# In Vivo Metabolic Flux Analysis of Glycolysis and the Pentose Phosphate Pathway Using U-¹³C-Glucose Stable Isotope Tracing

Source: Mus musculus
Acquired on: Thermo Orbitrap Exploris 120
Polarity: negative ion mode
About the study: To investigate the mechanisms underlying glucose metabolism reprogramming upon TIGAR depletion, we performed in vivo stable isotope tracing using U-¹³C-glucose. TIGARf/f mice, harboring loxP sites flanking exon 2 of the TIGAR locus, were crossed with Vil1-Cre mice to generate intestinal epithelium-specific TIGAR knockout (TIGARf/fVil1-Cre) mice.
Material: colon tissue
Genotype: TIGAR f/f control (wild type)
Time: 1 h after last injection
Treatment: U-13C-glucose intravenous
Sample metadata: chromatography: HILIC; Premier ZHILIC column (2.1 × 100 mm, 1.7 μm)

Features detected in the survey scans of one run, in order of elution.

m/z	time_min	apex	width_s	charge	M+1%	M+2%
162.940	3.44	2.0e5	2	-	-	-
135.921	3.44	1.9e5	2	-	-	-
154.947	3.44	4.8e5	2	-	-	-
196.994	3.44	1.8e5	2	-	-	-
85.004	3.45	7.5e5	2	-	-	-
132.946	3.45	4.9e5	1	-	-	-
159.965	3.45	3.8e5	2	-	-	-
234.976	3.45	3.7e5	26	-	-	-
134.047	3.45	2.8e5	6	-	-	-
236.971	3.45	1.7e5	27	-	-	-
221.031	3.45	1.2e6	1	-	-	-
235.974	3.45	5.7e5	2	1	6	-
208.119	3.45	4.7e5	1	1	5	-
119.017	3.45	4.5e5	1	-	-	-
110.985	3.45	4.2e5	2	-	-	-
256.059	3.45	2.5e5	1	-	-	-
298.130	3.45	1.6e5	2	-	-	-
215.140	3.46	2.8e5	2	-	-	-
282.999	3.46	2.7e5	2	-	-	-
478.953	3.46	1.7e5	2	-	-	-
338.969	3.46	1.8e5	7	-	-	-
622.831	3.47	2.0e5	5	-	-	-
818.785	3.47	1.6e5	5	-	-	-
686.811	3.48	8.9e5	8	-	-	-
882.765	3.48	7.8e5	6	-	-	-
884.763	3.48	5.4e5	6	-	-	-
846.826	3.48	7.0e5	3	-	-	-
688.809	3.48	5.1e5	8	-	-	-
826.856	3.48	2.2e5	6	-	-	-
524.854	3.48	1.9e5	3	-	-	-
720.809	3.48	1.9e5	5	-	-	-
784.788	3.49	9.2e5	7	1	20	-
1038.783	3.49	7.3e5	3	1	40	77
944.803	3.49	4.5e5	2	1	25	27
201.071	3.49	3.1e5	4	-	-	-
328.900	3.49	2.9e5	7	-	-	-
650.872	3.49	1.0e6	3	1	16	13
748.849	3.49	7.8e5	4	1	23	14
552.894	3.49	6.0e5	3	1	15	-
71.875	3.49	5.9e5	3	-	-	-
82.762	3.49	3.0e5	3	-	-	-
142.975	3.49	3.0e5	6	-	-	-
338.929	3.49	2.8e5	4	-	-	-
72.098	3.49	2.5e5	3	-	-	-
632.900	3.49	2.2e5	6	-	-	-
93.648	3.49	1.8e5	3	-	-	-
202.079	3.50	1.4e6	4	1	15	-
203.087	3.50	8.2e5	4	-	-	-
356.941	3.50	6.4e5	3	1	13	-
454.918	3.50	6.0e5	4	-	-	-
408.911	3.50	3.8e5	7	-	-	-
426.877	3.50	2.7e5	5	-	-	-
604.865	3.50	2.6e5	8	-	-	-
886.762	3.50	2.0e5	5	1	37	-
1042.781	3.50	1.7e5	3	-	-	-
980.742	3.50	6.2e5	5	1	34	80
310.934	3.50	3.8e5	8	-	-	-
984.739	3.50	1.9e5	5	-	-	-
534.923	3.50	1.9e5	5	-	-	-
428.875	3.50	1.7e5	6	-	-	-
588.834	3.50	7.0e5	9	1	12	39
436.906	3.50	1.9e5	4	-	-	-
630.902	3.51	6.4e5	6	-	-	-
786.786	3.51	6.1e5	7	1	24	25
728.879	3.51	4.2e5	6	1	25	42
506.888	3.51	3.3e5	8	-	-	-
312.933	3.51	1.6e5	2	-	-	-
532.925	3.51	5.0e5	7	-	-	-
883.768	3.51	2.2e5	5	-	-	-
434.948	3.52	8.5e5	7	1	14	22
238.994	3.52	7.1e5	7	-	-	-
158.995	3.52	3.5e5	2	-	-	-
336.971	3.53	1.1e6	7	1	13	-
112.052	3.54	3.8e5	7	-	-	-
88.040	3.55	3.2e5	3	-	-	-
154.947	3.55	2.1e5	1	-	-	-
223.082	3.56	6.9e5	2	1	10	-
235.974	3.56	5.4e5	6	1	8	-
119.017	3.56	4.6e5	2	-	-	-
112.052	3.56	3.1e5	5	-	-	-
163.061	3.56	2.7e5	2	-	-	-
490.857	3.56	1.7e5	11	-	-	-
89.024	3.56	1.6e6	7	-	-	-
221.031	3.56	1.2e6	3	1	7	16
85.004	3.56	6.7e5	1	-	-	-
208.119	3.56	5.2e5	3	1	12	-
134.047	3.56	3.2e5	5	1	10	-
132.946	3.56	2.8e5	1	-	-	-
112.986	3.56	2.4e5	4	-	-	-
85.029	3.56	2.4e5	4	-	-	-
768.814	3.56	2.1e5	6	-	-	-
215.104	3.56	1.7e5	3	-	-	-
419.064	3.57	1.4e6	3	1	16	4
418.068	3.57	3.6e5	3	-	-	-
115.051	3.57	1.9e5	2	-	-	-
88.040	3.58	6.1e5	2	1	4	-
670.837	3.58	2.4e5	8	1	16	-
85.004	3.59	4.8e5	2	-	-	-
132.946	3.59	3.2e5	2	-	-	-
572.860	3.60	1.7e5	9	1	19	38
85.004	3.60	5.2e5	4	-	-	-
134.047	3.60	2.2e5	7	-	-	-
158.989	3.61	2.5e5	4	-	-	-
159.965	3.61	4.9e5	10	-	-	-
103.004	3.63	4.4e5	2	-	-	-
132.946	3.64	3.1e5	4	-	-	-
196.994	3.64	2.3e5	10	-	-	-
102.056	3.65	1.8e5	4	-	-	-
154.947	3.65	7.1e5	13	-	-	-
87.009	3.65	2.7e5	2	-	-	-
232.925	3.65	2.4e5	7	-	-	-
103.004	3.66	9.4e5	2	-	-	-
116.929	3.66	6.3e5	3	-	-	-
172.958	3.66	5.2e5	8	-	-	-
163.025	3.66	4.9e5	2	-	-	-
105.019	3.68	4.5e5	4	-	-	-
173.057	3.68	3.5e5	4	1	20	14
162.940	3.68	1.9e5	7	-	-	-
85.004	3.69	3.3e5	2	-	-	-
166.029	3.69	2.4e5	1	-	-	-
146.966	3.70	2.2e5	6	-	-	-
89.024	3.71	1.2e6	5	-	-	-
166.029	3.71	6.5e5	2	1	3	-
142.999	3.71	5.6e5	5	-	-	-
133.014	3.71	1.7e5	3	-	-	-
112.052	3.72	2.9e5	6	-	-	-
99.008	3.72	2.4e5	1	-	-	-
101.024	3.72	2.9e5	2	-	-	-
87.009	3.73	8.9e5	5	-	-	-
242.044	3.73	4.5e5	5	1	7	-
173.009	3.73	4.5e5	4	-	-	-
99.009	3.73	2.5e5	5	1	8	-
170.046	3.73	2.3e5	4	1	11	-
283.068	3.73	2.1e5	3	1	15	-
105.019	3.73	7.8e5	4	1	8	-
172.958	3.73	4.4e5	2	-	-	-
191.020	3.73	2.8e5	6	-	-	-
220.119	3.73	2.5e5	3	1	14	-
146.082	3.73	9.3e5	3	1	6	-
129.019	3.73	7.3e5	12	-	-	-
183.027	3.73	2.1e5	4	-	-	-
199.001	3.73	1.7e5	4	1	8	-
142.999	3.74	6.1e5	4	-	-	-
85.004	3.74	3.8e5	4	-	-	-
112.052	3.75	3.2e5	2	-	-	-
134.047	3.75	1.9e5	2	-	-	-
134.895	3.75	2.1e5	4	-	-	-
196.994	3.75	1.9e5	4	-	-	-
146.966	3.76	2.7e5	2	-	-	-
172.958	3.76	4.6e5	3	-	-	-
300.040	3.76	4.5e5	4	-	-	-
226.996	3.76	2.6e5	8	-	-	-
130.051	3.77	5.2e5	3	1	8	-
85.004	3.77	3.4e5	1	-	-	-
159.965	3.77	1.6e5	2	-	-	-
143.991	3.78	2.2e5	11	-	-	-
116.973	3.78	2.1e5	12	-	-	-
146.966	3.78	3.4e5	2	-	-	-
116.929	3.78	9.0e5	8	-	-	-
166.013	3.78	3.9e5	4	-	-	-
165.005	3.78	3.5e5	2	-	-	-
194.906	3.79	5.8e5	3	-	-	-
173.093	3.79	3.9e5	2	-	-	-
134.895	3.79	2.9e5	2	-	-	-
168.024	3.79	1.2e6	1	-	-	-
208.985	3.79	6.6e5	1	-	-	-
126.003	3.79	3.9e5	1	-	-	-
206.010	3.79	3.4e5	2	-	-	-
224.959	3.79	3.3e5	2	-	-	-
221.984	3.79	2.0e5	2	-	-	-
314.018	3.80	2.9e5	1	-	-	-
89.024	3.80	1.1e6	4	-	-	-
115.004	3.80	4.7e5	2	-	-	-
335.049	3.81	1.3e6	2	1	13	-
79.957	3.81	1.3e6	1	-	-	-
135.030	3.81	5.2e5	2	-	-	-
574.963	3.81	4.6e5	2	-	-	-
596.945	3.81	3.9e5	1	-	-	-
133.014	3.81	3.9e5	2	-	-	-
580.971	3.81	3.4e5	1	-	-	-
449.949	3.81	2.8e5	1	-	-	-
418.001	3.81	2.5e5	1	-	-	-
612.919	3.81	2.3e5	1	-	-	-
598.941	3.81	1.8e5	1	-	-	-
168.018	3.81	5.2e5	2	-	-	-
558.989	3.81	4.7e5	2	-	-	-
433.974	3.81	4.4e5	1	-	-	-
846.975	3.81	1.9e5	1	-	-	-
824.993	3.81	1.8e5	1	-	-	-
248.936	3.82	1.0e6	2	1	6	-
537.007	3.82	7.9e5	2	1	13	29
71.014	3.82	6.6e5	2	1	8	-
411.993	3.82	4.3e5	3	1	13	-
267.946	3.82	2.2e5	2	-	-	-
912.051	3.82	2.1e5	2	1	23	55
243.932	3.82	2.0e5	2	-	-	-
809.019	3.82	1.8e5	1	-	-	-
793.091	3.82	1.7e5	2	-	-	-
136.892	3.82	5.9e5	4	-	-	-
787.037	3.82	4.4e5	2	1	21	45
771.063	3.82	2.6e5	2	-	-	-
662.022	3.82	2.6e5	2	-	-	-
135.895	3.82	2.4e5	4	-	-	-
646.048	3.82	1.9e5	2	-	-	-
111.009	3.83	2.8e5	1	-	-	-
245.947	3.83	2.4e5	2	-	-	-
999.109	3.83	2.1e5	3	-	-	-
624.066	3.83	8.5e5	3	1	16	21
874.095	3.83	7.6e5	3	1	23	33
115.004	3.83	1.4e6	3	1	5	-
749.080	3.83	1.0e6	3	-	-	-
135.030	3.83	8.2e5	3	-	-	-
133.014	3.83	8.0e5	4	-	-	-
244.939	3.83	7.3e5	3	-	-	-
205.922	3.83	3.8e5	4	-	-	-
751.076	3.83	2.9e5	3	-	-	-
154.944	3.83	2.1e5	3	-	-	-
125.007	3.84	1.5e6	2	-	-	-
755.135	3.84	8.0e5	3	1	24	24
226.929	3.84	6.9e5	4	-	-	-
880.150	3.84	6.8e5	2	1	30	28
1005.164	3.84	2.3e5	2	-	-	-
80.965	3.84	2.0e5	4	-	-	-
630.121	3.84	1.4e6	3	1	13	-
886.205	3.84	5.4e5	2	-	-	-
506.110	3.84	2.1e5	2	-	-	-
136.033	3.84	1.9e5	5	-	-	-
94.981	3.84	1.7e5	4	-	-	-
380.091	3.85	7.4e5	2	-	-	-
111.009	3.85	6.5e5	2	-	-	-
636.176	3.85	6.5e5	2	1	22	16
761.190	3.85	4.1e5	2	1	33	22
106.981	3.85	4.1e5	2	-	-	-
81.953	3.85	3.6e5	3	-	-	-
166.018	3.85	2.5e5	11	-	-	-
447.129	3.85	1.7e5	4	-	-	-
89.024	3.85	1.4e6	3	-	-	-
892.260	3.85	4.4e5	2	1	19	23
223.933	3.85	2.7e5	3	-	-	-
750.082	3.85	2.1e5	3	-	-	-
507.102	3.85	2.0e5	2	-	-	-
898.314	3.85	1.8e5	2	-	-	-
505.106	3.86	1.6e6	3	-	-	-
191.020	3.86	1.4e6	4	1	7	-
91.050	3.86	8.3e5	1	-	-	-
125.004	3.86	6.0e5	4	-	-	-
511.161	3.86	4.5e5	2	-	-	-
229.987	3.86	4.3e5	3	-	-	-
163.061	3.86	3.7e5	2	-	-	-
632.117	3.86	2.4e5	3	-	-	-
255.077	3.86	2.0e5	2	-	-	-
71.014	3.86	1.1e6	2	-	-	-
179.056	3.86	5.7e5	6	-	-	-
773.299	3.86	2.3e5	1	-	-	-
767.245	3.86	2.1e5	2	-	-	-
165.040	3.86	1.6e5	4	-	-	-
185.013	3.86	1.6e5	2	-	-	-
648.285	3.86	1.6e5	1	-	-	-
163.025	3.87	1.5e6	1	-	-	-
112.052	3.87	1.4e6	2	-	-	-
119.976	3.87	5.3e5	3	-	-	-
521.033	3.87	4.7e5	4	-	-	-
72.993	3.87	4.1e5	4	-	-	-
147.030	3.87	4.0e5	4	-	-	-
101.024	3.87	3.3e5	5	-	-	-
75.009	3.87	3.0e5	4	-	-	-
779.355	3.87	2.5e5	2	-	-	-
306.077	3.87	2.1e5	4	-	-	-
386.146	3.87	1.8e5	1	-	-	-
418.001	3.87	1.1e6	1	-	-	-
396.019	3.87	4.9e5	1	-	-	-
543.015	3.87	4.2e5	1	-	-	-
158.939	3.87	3.9e5	4	-	-	-
293.033	3.87	3.4e5	2	-	-	-
253.145	3.87	3.0e5	2	-	-	-
139.043	3.87	3.0e5	4	-	-	-
298.130	3.87	2.4e5	4	-	-	-
189.088	3.87	2.3e5	2	-	-	-
440.029	3.87	1.9e5	1	-	-	-
211.039	3.87	1.7e5	2	-	-	-
89.024	3.87	1.5e6	4	-	-	-
430.110	3.87	1.2e6	1	-	-	-
424.055	3.87	1.2e6	1	-	-	-
129.019	3.87	7.7e5	5	-	-	-
436.165	3.87	6.3e5	1	-	-	-
299.088	3.87	2.2e5	2	-	-	-
159.078	3.87	1.9e5	2	-	-	-
446.084	3.87	1.9e5	1	-	-	-
215.040	3.88	1.4e6	1	-	-	-
196.994	3.88	6.5e5	1	-	-	-
259.048	3.88	4.4e5	1	-	-	-
178.984	3.88	2.8e5	1	-	-	-
172.958	3.88	2.6e5	1	-	-	-
134.047	3.88	2.1e5	9	-	-	-
221.031	3.88	8.8e5	1	-	-	-
173.018	3.88	7.8e5	1	-	-	-
529.123	3.88	7.1e5	1	-	-	-
441.065	3.88	6.6e5	1	-	-	-
447.120	3.88	5.6e5	1	-	-	-
194.055	3.88	3.7e5	2	-	-	-
235.974	3.88	2.7e5	2	-	-	-
252.047	3.89	1.4e6	1	-	-	-
294.068	3.89	1.3e6	1	-	-	-
288.014	3.89	1.2e6	1	-	-	-
419.063	3.89	1.0e6	1	-	-	-
665.072	3.89	9.5e5	1	-	-	-
337.060	3.89	9.0e5	1	-	-	-
501.066	3.89	8.5e5	2	-	-	-
569.104	3.89	5.6e5	1	-	-	-
605.071	3.89	5.6e5	1	-	-	-
664.068	3.89	4.8e5	2	-	-	-
255.057	3.89	4.1e5	1	-	-	-
527.086	3.89	2.3e5	2	-	-	-
79.449	3.89	1.4e6	1	-	-	-
698.029	3.89	1.3e6	2	-	-	-
868.090	3.89	1.3e6	1	-	-	-
780.032	3.89	1.2e6	1	-	-	-
826.068	3.89	1.2e6	1	-	-	-
583.069	3.89	1.0e6	1	-	-	-
747.075	3.89	8.4e5	1	-	-	-
950.093	3.89	7.6e5	1	-	-	-
862.035	3.89	7.3e5	2	-	-	-
908.071	3.89	5.5e5	2	-	-	-
427.019	3.90	3.7e5	2	-	-	-
740.003	3.90	2.9e5	2	-	-	-
225.994	3.90	2.5e5	2	-	-	-
137.759	3.91	2.9e5	1	-	-	-
1002.550	3.91	1.5e6	3	-	-	-
554.040	3.91	7.9e5	4	-	-	-
280.979	3.91	5.1e5	7	-	-	-
608.991	3.91	4.8e5	1	-	-	-
76.256	3.91	4.2e5	3	-	-	-
120.032	3.91	3.2e5	3	-	-	-
975.304	3.91	3.1e5	2	-	-	-
455.014	3.92	1.0e6	3	-	-	-
79.561	3.92	9.4e5	4	-	-	-
97.672	3.92	8.8e5	4	-	-	-
1014.029	3.92	8.3e5	5	-	-	-
106.784	3.92	6.0e5	3	-	-	-
209.004	3.92	4.9e5	5	-	-	-
96.757	3.92	3.6e5	4	-	-	-
865.029	3.92	2.7e5	2	-	-	-
70.449	3.92	1.1e6	4	-	-	-
1043.552	3.92	8.2e5	5	2	163	-
634.056	3.92	5.1e5	4	-	-	-
606.923	3.92	4.7e5	3	-	-	-
783.026	3.92	4.3e5	6	-	-	-
88.672	3.92	3.4e5	3	-	-	-
850.024	3.92	3.0e5	4	-	-	-
82.003	3.92	3.0e5	4	-	-	-
373.010	3.93	1.5e6	4	-	-	-
537.017	3.93	1.2e6	3	-	-	-
961.548	3.93	1.2e6	3	-	-	-
619.020	3.93	1.1e6	4	-	-	-
920.046	3.93	1.1e6	3	2	64	-
932.027	3.93	6.8e5	5	2	61	-
116.972	3.93	4.8e5	8	-	-	-
1014.531	3.93	4.2e5	4	-	-	-
127.001	3.93	9.0e5	6	-	-	-
124.002	3.93	5.9e5	4	-	-	-
526.988	3.93	5.0e5	2	-	-	-
701.022	3.94	9.9e5	4	-	-	-
973.028	3.94	9.1e5	2	-	-	-
201.058	3.94	4.0e5	2	-	-	-
99.006	3.94	3.3e5	7	-	-	-
291.007	3.94	1.1e6	5	-	-	-
895.018	3.94	5.6e5	7	-	-	-
223.013	3.94	5.5e5	2	-	-	-
1015.033	3.94	4.2e5	2	-	-	-
690.994	3.94	3.6e5	7	-	-	-
263.012	3.94	3.0e5	4	-	-	-
692.072	3.95	1.2e6	5	-	-	-
567.006	3.95	1.2e6	8	-	-	-
74.025	3.95	9.8e5	7	-	-	-
740.003	3.95	4.7e5	5	-	-	-
862.004	3.95	4.5e5	2	-	-	-
938.081	3.95	4.1e5	2	-	-	-
362.982	3.95	4.0e5	4	-	-	-
990.023	3.95	3.3e5	2	-	-	-
580.059	3.95	2.8e5	4	-	-	-
944.508	3.95	2.5e5	3	-	-	-
137.759	3.95	2.5e5	2	-	-	-
345.015	3.95	6.0e5	8	-	-	-
650.013	3.95	3.9e5	3	-	-	-
608.991	3.96	4.4e5	2	-	-	-
774.075	3.96	1.2e6	4	-	-	-
492.990	3.96	9.6e5	4	-	-	-
509.022	3.96	6.2e5	9	-	-	-
891.025	3.96	5.7e5	5	-	-	-
1026.010	3.96	4.7e5	3	-	-	-
252.066	3.96	3.0e5	2	-	-	-
744.064	3.96	2.0e5	4	-	-	-
656.996	3.97	1.6e6	8	1	18	-
364.060	3.97	1.4e6	5	-	-	-
731.012	3.97	1.3e6	7	-	-	-
282.057	3.97	9.1e5	5	-	-	-
813.015	3.97	8.7e5	7	1	21	-
485.003	3.97	7.0e5	7	-	-	-
410.987	3.97	6.7e5	9	-	-	-
403.000	3.97	4.1e5	5	-	-	-
